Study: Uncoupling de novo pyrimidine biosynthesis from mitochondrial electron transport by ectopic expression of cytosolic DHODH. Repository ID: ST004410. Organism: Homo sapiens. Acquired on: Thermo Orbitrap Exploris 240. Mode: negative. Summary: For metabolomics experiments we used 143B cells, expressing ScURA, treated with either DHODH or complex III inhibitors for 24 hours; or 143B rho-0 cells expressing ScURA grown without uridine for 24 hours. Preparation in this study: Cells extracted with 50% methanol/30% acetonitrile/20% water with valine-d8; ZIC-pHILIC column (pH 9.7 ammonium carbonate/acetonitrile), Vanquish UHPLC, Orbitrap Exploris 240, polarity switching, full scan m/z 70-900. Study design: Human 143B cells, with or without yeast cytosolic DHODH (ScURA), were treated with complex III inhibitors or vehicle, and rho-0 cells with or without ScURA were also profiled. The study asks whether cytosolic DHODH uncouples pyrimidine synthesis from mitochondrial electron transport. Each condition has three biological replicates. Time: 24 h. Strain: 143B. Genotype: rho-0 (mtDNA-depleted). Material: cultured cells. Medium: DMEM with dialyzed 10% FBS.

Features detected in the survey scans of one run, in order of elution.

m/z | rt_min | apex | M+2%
238.128 | 6.64 | 1.1e5 | -
115.040 | 6.65 | 5.4e5 | -
88.004 | 6.65 | 3.7e5 | -
281.249 | 6.65 | 2.9e5 | -
195.811 | 6.65 | 1.8e5 | -
213.186 | 6.65 | 1.6e5 | -
150.887 | 6.65 | 1.3e5 | -
60.991 | 6.67 | 8.0e5 | -
281.161 | 6.67 | 1.7e5 | -
115.076 | 6.67 | 1.6e5 | -
271.228 | 6.67 | 1.6e5 | -
167.836 | 6.67 | 1.2e5 | -
60.991 | 6.69 | 6.8e5 | -
60.986 | 6.69 | 5.8e5 | -
199.134 | 6.69 | 2.2e5 | -
60.980 | 6.69 | 1.2e5 | -
60.990 | 6.70 | 6.6e5 | -
297.244 | 6.70 | 2.7e5 | -
219.053 | 6.70 | 1.9e5 | -
185.082 | 6.72 | 1.7e5 | -
171.103 | 6.73 | 4.3e5 | -
239.030 | 6.73 | 2.3e5 | -
184.961 | 6.73 | 2.0e5 | -
213.150 | 6.75 | 2.7e5 | -
244.067 | 6.75 | 1.7e5 | -
224.013 | 6.75 | 1.5e5 | -
102.056 | 6.75 | 1.4e5 | -
269.249 | 6.76 | 2.1e5 | -
199.000 | 6.76 | 1.3e5 | -
227.202 | 6.78 | 4.7e5 | -
185.155 | 6.78 | 1.9e5 | -
368.054 | 6.80 | 2.6e5 | -
366.057 | 6.81 | 5.4e5 | -
269.212 | 6.81 | 5.3e5 | -
257.240 | 6.81 | 3.1e5 | -
60.986 | 6.83 | 7.2e5 | -
61.000 | 6.83 | 5.0e5 | -
115.076 | 6.83 | 1.4e5 | -
418.112 | 6.84 | 2.2e5 | -
226.864 | 6.86 | 4.0e5 | -
298.070 | 6.86 | 2.3e5 | -
87.045 | 6.86 | 2.1e5 | -
170.997 | 6.87 | 1.5e5 | -
344.075 | 6.89 | 4.4e5 | -
115.004 | 6.89 | 2.6e5 | -
504.157 | 6.89 | 2.5e5 | -
484.062 | 6.89 | 1.9e5 | -
330.081 | 6.90 | 6.4e5 | -
639.187 | 6.90 | 6.0e5 | -
118.051 | 6.92 | 1.0e6 | -
157.123 | 6.92 | 3.2e5 | -
371.094 | 6.92 | 1.9e5 | -
328.169 | 6.92 | 1.6e5 | -
519.186 | 6.94 | 3.7e5 | -
565.201 | 6.95 | 2.7e5 | -
100.986 | 6.95 | 2.0e5 | -
306.076 | 6.97 | 1.7e5 | -
226.862 | 6.98 | 4.7e5 | -
275.054 | 6.98 | 2.4e5 | -
131.035 | 6.98 | 2.2e5 | -
103.999 | 6.98 | 1.3e5 | -
231.099 | 7.00 | 5.2e5 | -
292.016 | 7.00 | 2.4e5 | -
191.020 | 7.00 | 2.4e5 | -
170.997 | 7.00 | 2.1e5 | -
74.025 | 7.01 | 1.0e6 | -
403.555 | 7.01 | 4.9e5 | -
808.118 | 7.01 | 3.4e5 | -
329.139 | 7.01 | 2.6e5 | -
400.131 | 7.01 | 2.6e5 | -
176.010 | 7.01 | 2.4e5 | -
161.057 | 7.01 | 2.0e5 | -
185.155 | 7.01 | 1.6e5 | -
281.161 | 7.01 | 1.5e5 | -
185.082 | 7.01 | 1.1e5 | -
449.138 | 7.03 | 3.3e5 | -
158.043 | 7.03 | 2.6e5 | -
358.135 | 7.03 | 2.2e5 | -
203.029 | 7.03 | 2.0e5 | -
61.000 | 7.04 | 5.4e5 | -
300.130 | 7.04 | 4.1e5 | -
200.054 | 7.04 | 2.0e5 | -
60.991 | 7.06 | 7.3e5 | -
281.073 | 7.06 | 3.0e5 | -
60.981 | 7.06 | 2.7e5 | -
516.193 | 7.06 | 2.5e5 | -
254.698 | 7.06 | 1.7e5 | -
61.011 | 7.06 | 1.3e5 | -
375.153 | 7.07 | 9.9e5 | -
242.052 | 7.07 | 4.9e5 | -
511.111 | 7.07 | 2.5e5 | -
80.965 | 7.11 | 3.5e5 | -
354.072 | 7.11 | 2.5e5 | -
72.993 | 7.11 | 2.1e5 | -
124.007 | 7.12 | 5.1e5 | -
312.047 | 7.12 | 3.9e5 | -
165.019 | 7.14 | 6.3e5 | -
226.862 | 7.14 | 4.7e5 | -
114.056 | 7.14 | 1.2e5 | -
239.140 | 7.15 | 3.1e5 | -
632.256 | 7.15 | 2.1e5 | -
121.030 | 7.15 | 2.0e5 | -
319.092 | 7.15 | 1.1e5 | -
381.109 | 7.17 | 1.7e5 | -
224.166 | 7.17 | 1.1e5 | -
61.000 | 7.18 | 6.3e5 | -
292.072 | 7.18 | 4.2e5 | -
101.024 | 7.20 | 6.3e5 | -
199.170 | 7.20 | 5.0e5 | -
60.986 | 7.20 | 4.6e5 | -
328.125 | 7.20 | 1.7e5 | -
89.043 | 7.20 | 1.6e5 | -
328.117 | 7.21 | 6.4e5 | -
61.005 | 7.21 | 2.0e5 | -
300.119 | 7.21 | 1.8e5 | -
346.126 | 7.21 | 1.7e5 | -
432.059 | 7.21 | 1.6e5 | -
442.124 | 7.21 | 1.6e5 | -
242.080 | 7.23 | 1.1e6 | -
693.262 | 7.23 | 5.3e5 | -
78.959 | 7.23 | 5.1e5 | -
832.301 | 7.23 | 5.1e5 | -
437.162 | 7.23 | 1.6e5 | -
450.091 | 7.23 | 1.4e5 | -
319.093 | 7.23 | 1.4e5 | -
513.198 | 7.25 | 6.9e5 | -
597.180 | 7.25 | 3.3e5 | -
226.865 | 7.25 | 2.4e5 | -
770.301 | 7.25 | 2.0e5 | -
103.999 | 7.25 | 2.0e5 | -
207.004 | 7.25 | 1.5e5 | -
68.996 | 7.25 | 1.4e5 | -
181.027 | 7.26 | 2.1e5 | -
192.988 | 7.28 | 6.0e5 | -
575.199 | 7.28 | 5.0e5 | -
226.049 | 7.28 | 3.1e5 | -
241.072 | 7.28 | 3.1e5 | -
60.981 | 7.29 | 2.4e5 | -
281.249 | 7.29 | 2.2e5 | -
169.098 | 7.29 | 2.0e5 | -
833.304 | 7.29 | 1.7e5 | -
75.009 | 7.31 | 7.6e5 | -
436.158 | 7.31 | 6.9e5 | -
293.176 | 7.31 | 2.7e5 | -
235.121 | 7.31 | 1.4e5 | -
187.098 | 7.31 | 1.3e5 | -
349.161 | 7.32 | 2.8e5 | -
119.035 | 7.32 | 2.3e5 | -
130.062 | 7.32 | 2.1e5 | -
166.994 | 7.32 | 1.5e5 | -
647.246 | 7.32 | 1.1e5 | -
417.187 | 7.34 | 4.4e5 | -
310.126 | 7.34 | 3.6e5 | -
387.164 | 7.34 | 2.9e5 | -
114.056 | 7.34 | 1.1e5 | -
101.024 | 7.35 | 6.3e5 | -
367.105 | 7.35 | 3.7e5 | -
316.117 | 7.35 | 3.2e5 | -
184.961 | 7.35 | 2.4e5 | -
71.014 | 7.37 | 1.0e6 | -
242.052 | 7.37 | 7.2e5 | -
217.030 | 7.37 | 4.6e5 | -
161.046 | 7.37 | 4.2e5 | -
188.068 | 7.37 | 2.0e5 | -
179.056 | 7.38 | 1.0e6 | -
113.024 | 7.38 | 7.2e5 | -
359.119 | 7.38 | 5.3e5 | -
307.115 | 7.38 | 2.2e5 | -
269.249 | 7.38 | 2.1e5 | -
85.030 | 7.40 | 2.4e5 | -
100.986 | 7.40 | 1.9e5 | -
188.093 | 7.40 | 1.8e5 | -
60.009 | 7.42 | 2.8e5 | -
143.035 | 7.42 | 2.5e5 | -
563.179 | 7.42 | 2.2e5 | -
238.128 | 7.42 | 2.1e5 | -
116.929 | 7.42 | 1.9e5 | -
842.164 | 7.43 | 1.7e5 | -
686.099 | 7.45 | 2.8e5 | -
302.073 | 7.45 | 1.4e5 | -
185.118 | 7.46 | 2.5e5 | -
147.030 | 7.46 | 1.4e5 | -
165.041 | 7.48 | 1.8e5 | -
329.062 | 7.48 | 1.8e5 | -
385.146 | 7.49 | 4.2e5 | -
496.109 | 7.49 | 3.9e5 | -
487.177 | 7.49 | 1.7e5 | -
402.164 | 7.51 | 7.9e5 | -
174.957 | 7.51 | 5.9e5 | -
524.200 | 7.51 | 1.7e5 | -
641.090 | 7.51 | 1.7e5 | -
243.039 | 7.51 | 1.6e5 | -
356.149 | 7.52 | 6.6e5 | -
457.167 | 7.52 | 5.7e5 | -
514.106 | 7.52 | 3.6e5 | -
319.027 | 7.52 | 2.9e5 | -
193.035 | 7.52 | 2.7e5 | -
103.999 | 7.52 | 1.9e5 | -
88.004 | 7.52 | 1.5e5 | -
481.164 | 7.54 | 8.2e5 | -
